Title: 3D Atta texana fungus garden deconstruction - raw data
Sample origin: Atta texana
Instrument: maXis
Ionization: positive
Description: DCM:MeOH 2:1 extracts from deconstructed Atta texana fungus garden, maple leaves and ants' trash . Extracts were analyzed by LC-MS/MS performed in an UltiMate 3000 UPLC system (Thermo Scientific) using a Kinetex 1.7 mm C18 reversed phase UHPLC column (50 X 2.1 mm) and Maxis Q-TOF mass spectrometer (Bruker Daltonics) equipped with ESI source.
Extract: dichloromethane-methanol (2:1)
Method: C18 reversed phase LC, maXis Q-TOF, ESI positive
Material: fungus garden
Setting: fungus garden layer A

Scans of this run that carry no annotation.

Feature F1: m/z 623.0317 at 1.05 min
MZ	331.9550	393.9714	413.9772	415.9728	455.9869	475.9950	477.9908	540.0067	558.0184	623.0316
RelativeIntensity	12	20	13	13	18	19	38	96	31	100

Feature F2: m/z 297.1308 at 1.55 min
MZ	119.0495	136.0742	137.0749	180.0663	181.0662	202.0491	220.0601	281.1335	295.1161	297.1298
RelativeIntensity	26	100	12	92	11	17	12	11	18	25

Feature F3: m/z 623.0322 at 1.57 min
MZ	393.9703	413.9765	415.9728	455.9881	475.9935	477.9891	540.0060	541.0084	558.0170	623.0317
RelativeIntensity	25	16	16	20	23	42	100	12	36	96

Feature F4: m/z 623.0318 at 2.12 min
MZ	393.9704	413.9770	415.9721	455.9872	475.9935	477.9892	540.0062	541.0096	558.0167	623.0309
RelativeIntensity	24	15	13	22	25	40	100	13	36	88

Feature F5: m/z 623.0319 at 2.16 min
MZ	331.9540	393.9704	413.9762	415.9725	455.9865	475.9939	477.9901	540.0065	558.0165	623.0325
RelativeIntensity	13	23	15	16	21	24	38	100	36	85

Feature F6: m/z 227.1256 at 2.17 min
MZ	95.0481	95.0873	105.0698	107.0849	137.0981	149.0928	165.0874	182.0799	225.1061	227.1259
RelativeIntensity	11	11	12	9	10	9	10	13	13	100

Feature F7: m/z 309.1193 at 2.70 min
MZ	95.0865	107.0862	121.0991	131.0848	137.0970	145.1003	167.1037	175.1472	218.1174	235.1661
RelativeIntensity	68	100	61	63	62	64	57	93	72	86

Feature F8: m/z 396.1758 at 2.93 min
MZ	136.0403	136.0738	174.0541	198.1122	202.0497	220.0598	221.0639	230.0442	247.0709	378.1623
RelativeIntensity	15	8	8	7	67	100	12	24	11	9

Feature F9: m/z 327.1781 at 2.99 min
MZ	107.0875	109.0645	159.1151	163.1101	247.1340	265.1749	307.1528	309.1735	325.1624	327.1785
RelativeIntensity	8	9	7	9	8	15	9	13	81	100

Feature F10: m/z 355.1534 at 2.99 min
MZ	132.0447	134.0591	150.0545	153.0414	160.0396	178.0494	179.0553	196.0603	197.0613	353.1567
RelativeIntensity	9	13	34	13	18	69	7	100	8	9

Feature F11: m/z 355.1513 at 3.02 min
MZ	150.0539	178.0507	190.0874	196.0608	199.1102	208.0966	209.1000	337.1579	353.1581	353.1975
RelativeIntensity	10	14	15	26	7	100	21	7	26	22

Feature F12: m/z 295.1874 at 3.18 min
MZ	120.0824	121.0648	121.0992	129.0679	133.1013	137.0599	161.0969	175.1135	231.1389	295.1879
RelativeIntensity	12	7	7	7	12	6	7	7	6	100

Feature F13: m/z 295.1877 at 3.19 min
MZ	105.0711	109.0643	137.0597	157.1019	159.0818	177.0896	185.1309	187.1109	293.1322	295.1903
RelativeIntensity	15	13	13	14	13	13	15	12	12	100

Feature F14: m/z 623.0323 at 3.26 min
MZ	290.0653	393.9712	415.9717	455.9869	475.9918	477.9879	540.0048	541.0104	558.0161	623.0305
RelativeIntensity	31	20	12	18	20	39	100	12	32	98

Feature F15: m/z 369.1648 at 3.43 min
MZ	109.1000	166.0495	167.0511	180.0654	204.1016	222.1124	223.1154	367.1758	367.2091
RelativeIntensity	2	36	2	14	12	100	14	4	5

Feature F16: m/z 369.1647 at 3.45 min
MZ	147.1165	149.0941	166.0495	167.0522	180.0641	204.1011	222.1121	223.1150	367.1692	367.2105
RelativeIntensity	6	5	32	5	18	9	100	11	10	8

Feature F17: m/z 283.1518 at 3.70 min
MZ	107.0847	119.0868	123.0835	125.0234	143.0331	149.0956	153.0178	154.0223	173.1340	283.1526
RelativeIntensity	7	4	6	5	7	5	100	12	5	13

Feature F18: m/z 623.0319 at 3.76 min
MZ	331.9530	393.9690	413.9768	415.9730	455.9875	475.9935	477.9890	540.0055	558.0164	623.0309
RelativeIntensity	13	22	14	15	21	23	40	100	35	96

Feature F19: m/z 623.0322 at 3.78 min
MZ	393.9698	413.9766	415.9727	455.9870	475.9924	477.9886	540.0047	541.0078	558.0158	623.0309
RelativeIntensity	22	14	15	19	23	37	100	12	33	88

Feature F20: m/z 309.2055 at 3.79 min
MZ	105.0678	109.0995	121.1009	133.1006	145.0999	159.1163	161.0992	173.1302	291.1935	309.2015
RelativeIntensity	14	13	13	14	20	19	13	15	20	100

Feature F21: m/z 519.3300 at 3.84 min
MZ	145.0999	165.0910	177.0883	185.1312	189.1281	205.1192	208.0950	210.0769	517.3106	519.3270
RelativeIntensity	36	43	46	30	30	32	39	40	46	100

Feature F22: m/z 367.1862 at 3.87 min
MZ	152.0333	153.0408	164.1069	190.0857	208.0963	209.1000
RelativeIntensity	2	4	5	12	100	11

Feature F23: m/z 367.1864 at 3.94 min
MZ	136.0406	154.0499	166.0496	180.0650	204.1028	222.1121	223.1153
RelativeIntensity	3	5	28	6	6	100	13

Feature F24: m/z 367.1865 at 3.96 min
MZ	136.0765	166.0502	167.0517	180.0645	204.1012	222.1118	223.1156	365.1935
RelativeIntensity	2	39	4	20	7	100	14	3

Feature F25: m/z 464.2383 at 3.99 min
MZ	105.0705	136.0618	145.0996	147.1176	159.1159	166.0481	208.0972	222.1116	223.1147	464.2369
RelativeIntensity	5	23	6	5	4	5	17	100	13	6

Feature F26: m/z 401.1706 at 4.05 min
MZ	134.0609	152.0351	160.0392	164.0340	178.0494	211.0989	212.1077	238.0863	256.0964	257.1001
RelativeIntensity	3	4	3	4	3	2	3	14	100	15

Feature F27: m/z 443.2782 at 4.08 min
MZ	107.0864	135.1169	145.1011	159.1157	161.1322	171.1155	183.1138	184.1691	197.1316	225.1266
RelativeIntensity	56	47	43	53	40	63	42	100	41	45

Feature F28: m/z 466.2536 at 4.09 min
MZ	131.0840	136.0618	137.0466	171.1152	178.1232	208.0960	209.0984	424.3063	463.2333	464.2860
RelativeIntensity	6	19	6	6	6	100	18	10	10	14

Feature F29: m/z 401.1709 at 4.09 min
MZ	105.0697	135.1154	149.1322	153.0441	164.1084	190.0839	208.0958	209.1007	256.0970	399.2621
RelativeIntensity	2	3	2	3	3	6	100	11	11	3

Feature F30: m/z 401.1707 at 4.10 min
MZ	136.0395	153.0410	164.1077	190.0862	208.0963	209.0999
RelativeIntensity	2	4	3	10	100	10
